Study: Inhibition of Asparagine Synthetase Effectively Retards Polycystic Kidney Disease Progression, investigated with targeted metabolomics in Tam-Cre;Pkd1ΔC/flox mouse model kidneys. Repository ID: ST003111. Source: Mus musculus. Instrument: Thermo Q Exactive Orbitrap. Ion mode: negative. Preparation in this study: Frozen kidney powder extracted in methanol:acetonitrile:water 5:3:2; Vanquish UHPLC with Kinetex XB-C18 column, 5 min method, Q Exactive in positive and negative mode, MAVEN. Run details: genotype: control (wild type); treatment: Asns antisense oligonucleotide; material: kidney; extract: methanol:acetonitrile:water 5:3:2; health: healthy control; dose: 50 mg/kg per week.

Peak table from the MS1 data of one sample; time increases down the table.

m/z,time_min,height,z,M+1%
331.140,1.83,2.1e5,-,-
488.822,1.83,2.1e5,-,-
490.820,1.83,2.0e5,-,-
302.143,1.83,1.9e5,-,-
370.169,1.83,1.7e5,-,-
157.069,1.83,1.6e5,-,-
504.836,1.83,1.6e5,-,-
188.072,1.83,1.5e5,-,-
256.086,1.83,1.1e5,-,-
235.098,1.83,1.1e5,-,-
267.160,1.83,1.1e5,-,-
604.300,1.83,1.0e5,-,-
553.295,1.83,1.0e5,-,-
187.098,1.83,9.5e4,-,-
813.286,1.83,8.2e4,-,-
235.137,1.83,5.8e5,-,-
291.164,1.83,5.8e5,1,14
283.119,1.83,4.0e5,-,-
615.339,1.83,3.6e5,-,-
279.127,1.83,3.5e5,-,-
329.124,1.83,3.3e5,-,-
759.288,1.83,3.1e5,1,36
371.207,1.83,2.7e5,-,-
498.290,1.83,2.6e5,1,50
298.156,1.83,2.4e5,-,-
209.085,1.83,2.0e5,-,-
297.171,1.83,1.4e5,-,-
281.139,1.83,1.2e5,-,-
855.296,1.83,1.1e5,-,-
385.187,1.83,7.4e4,-,-
431.229,1.84,4.9e5,-,-
89.024,1.84,3.2e5,-,-
395.044,1.84,2.5e5,-,-
262.096,1.84,2.1e5,-,-
247.137,1.84,1.5e5,-,-
500.657,1.84,1.4e5,2,39
403.140,1.84,1.3e5,-,-
84.046,1.84,1.1e5,-,-
223.170,1.84,1.0e5,-,-
301.121,1.84,9.9e4,-,-
525.665,1.84,7.9e5,2,46
372.185,1.84,3.2e5,-,-
259.137,1.84,2.9e5,-,-
537.665,1.84,2.6e5,2,71
313.120,1.84,2.5e5,-,-
271.137,1.84,2.1e5,-,-
871.291,1.84,1.7e5,-,-
93.001,1.84,1.6e5,-,-
81.046,1.84,1.5e5,-,-
87.009,1.84,1.5e5,-,-
547.280,1.84,9.4e4,-,-
239.069,1.84,8.3e4,-,-
300.048,1.84,8.2e4,-,-
252.160,1.84,7.3e4,-,-
91.004,1.84,7.2e4,-,-
229.145,1.84,7.9e5,1,15
513.665,1.84,4.8e5,2,58
187.134,1.84,4.2e5,-,-
175.080,1.84,2.6e5,-,-
73.030,1.84,8.5e4,-,-
157.123,1.84,8.5e4,-,-
300.044,1.85,2.4e5,-,-
462.253,1.85,2.2e5,-,-
115.040,1.85,1.6e5,-,-
330.134,1.85,1.1e5,-,-
434.991,1.85,7.5e4,-,-
287.080,1.85,7.4e5,1,7
305.179,1.85,5.4e5,1,21
501.665,1.85,4.7e5,2,55
489.238,1.85,4.3e5,-,-
267.073,1.85,3.1e5,-,-
385.223,1.85,3.0e5,-,-
549.075,1.85,2.4e5,1,31
362.970,1.85,2.3e5,-,-
241.081,1.85,2.1e5,-,-
380.051,1.85,2.1e5,-,-
382.199,1.85,2.0e5,-,-
377.022,1.85,1.8e5,-,-
325.148,1.85,1.7e5,-,-
317.124,1.85,1.7e5,-,-
432.232,1.85,1.6e5,-,-
377.076,1.85,9.4e4,-,-
517.138,1.85,9.3e4,-,-
355.028,1.85,8.6e4,-,-
160.038,1.85,8.3e4,-,-
538.672,1.85,8.1e4,-,-
289.129,1.85,7.3e4,-,-
286.083,1.86,9.1e5,1,19
273.153,1.86,6.3e5,1,23
373.150,1.86,5.0e5,-,-
301.096,1.86,4.5e5,-,-
349.106,1.86,4.4e5,-,-
345.050,1.86,3.3e5,-,-
689.235,1.86,2.8e5,1,24
163.061,1.86,2.5e5,-,-
301.041,1.86,2.2e5,-,-
363.060,1.86,1.8e5,-,-
271.119,1.86,1.8e5,-,-
376.125,1.86,1.7e5,-,-
257.103,1.86,1.6e5,-,-
351.103,1.86,1.6e5,-,-
360.130,1.86,1.5e5,-,-
319.159,1.86,1.4e5,-,-
444.142,1.86,1.2e5,-,-
387.185,1.86,1.1e5,-,-
194.906,1.86,1.1e5,-,-
223.101,1.86,9.5e4,-,-
295.175,1.86,9.1e4,-,-
241.108,1.86,9.1e4,-,-
135.045,1.86,9.1e4,-,-
309.175,1.86,8.8e4,-,-
397.060,1.86,8.5e4,-,-
302.073,1.86,5.1e5,-,-
514.673,1.86,4.3e5,2,64
149.061,1.86,4.0e5,-,-
526.248,1.86,2.2e5,-,-
118.927,1.86,1.3e5,-,-
159.939,1.86,1.3e5,-,-
513.238,1.86,1.0e5,-,-
389.218,1.86,8.7e4,-,-
311.186,1.86,8.1e4,-,-
295.130,1.86,7.5e4,-,-
319.195,1.87,3.6e5,1,18
342.159,1.87,2.9e5,-,-
114.934,1.87,2.0e5,-,-
101.024,1.87,1.8e5,-,-
259.155,1.87,1.3e5,-,-
161.046,1.87,1.2e5,-,-
281.122,1.87,8.8e4,-,-
269.122,1.87,8.4e4,-,-
261.153,1.87,7.9e4,-,-
113.061,1.87,7.7e4,-,-
315.218,1.87,7.5e4,-,-
352.188,1.87,8.5e5,1,14
141.017,1.87,7.6e5,-,-
286.087,1.87,7.6e5,1,23
339.003,1.87,7.3e5,1,19
127.001,1.87,6.3e5,-,-
221.067,1.87,6.3e5,1,9
443.141,1.87,6.0e5,-,-
300.098,1.87,5.8e5,1,24
251.115,1.87,5.3e5,-,-
369.178,1.87,3.8e5,1,17
412.966,1.87,3.7e5,-,-
366.203,1.87,3.7e5,-,-
327.164,1.87,2.4e5,-,-
339.163,1.87,2.1e5,-,-
330.175,1.87,1.7e5,-,-
424.118,1.87,1.6e5,-,-
255.160,1.87,1.2e5,-,-
305.033,1.87,1.1e5,-,-
445.138,1.87,9.3e4,-,-
401.182,1.87,7.9e4,-,-
242.074,1.87,7.4e4,-,-
300.102,1.88,5.1e5,1,27
117.929,1.88,4.5e5,1,11
277.144,1.88,2.5e5,-,-
368.976,1.88,2.0e5,-,-
281.088,1.88,8.4e4,-,-
205.107,1.88,7.8e4,-,-
278.051,1.88,7.5e4,-,-
213.150,1.88,7.5e4,-,-
94.981,1.88,7.4e4,-,-
237.117,1.88,9.5e5,1,13
121.030,1.88,4.3e5,-,-
335.226,1.88,4.3e5,1,23
591.354,1.88,2.7e5,-,-
553.338,1.88,1.7e5,-,-
371.201,1.88,1.3e5,-,-
527.253,1.88,1.1e5,-,-
424.227,1.88,8.7e4,-,-
155.071,1.88,8.4e4,-,-
287.169,1.88,7.0e5,1,18
293.143,1.88,5.2e5,-,-
276.054,1.88,1.8e5,-,-
300.218,1.88,1.8e5,-,-
333.211,1.88,1.6e5,-,-
191.119,1.88,1.6e5,-,-
299.169,1.88,1.4e5,-,-
325.166,1.88,1.1e5,-,-
215.092,1.88,1.0e5,-,-
419.151,1.88,1.0e5,-,-
446.170,1.88,1.0e5,-,-
261.026,1.88,7.4e4,-,-
265.130,1.89,9.1e5,1,15
160.936,1.89,4.2e5,-,-
146.025,1.89,3.7e5,-,-
318.175,1.89,3.4e5,-,-
135.045,1.89,1.7e5,-,-
297.163,1.89,1.6e5,-,-
343.157,1.89,1.3e5,-,-
297.065,1.89,1.1e5,-,-
317.197,1.89,9.5e4,-,-
379.216,1.89,9.0e4,-,-
515.254,1.89,3.4e5,1,27
295.137,1.89,3.0e5,-,-
353.179,1.89,1.5e5,-,-
515.681,1.89,1.5e5,2,52
503.253,1.89,8.3e4,-,-
173.046,1.89,7.8e4,-,-
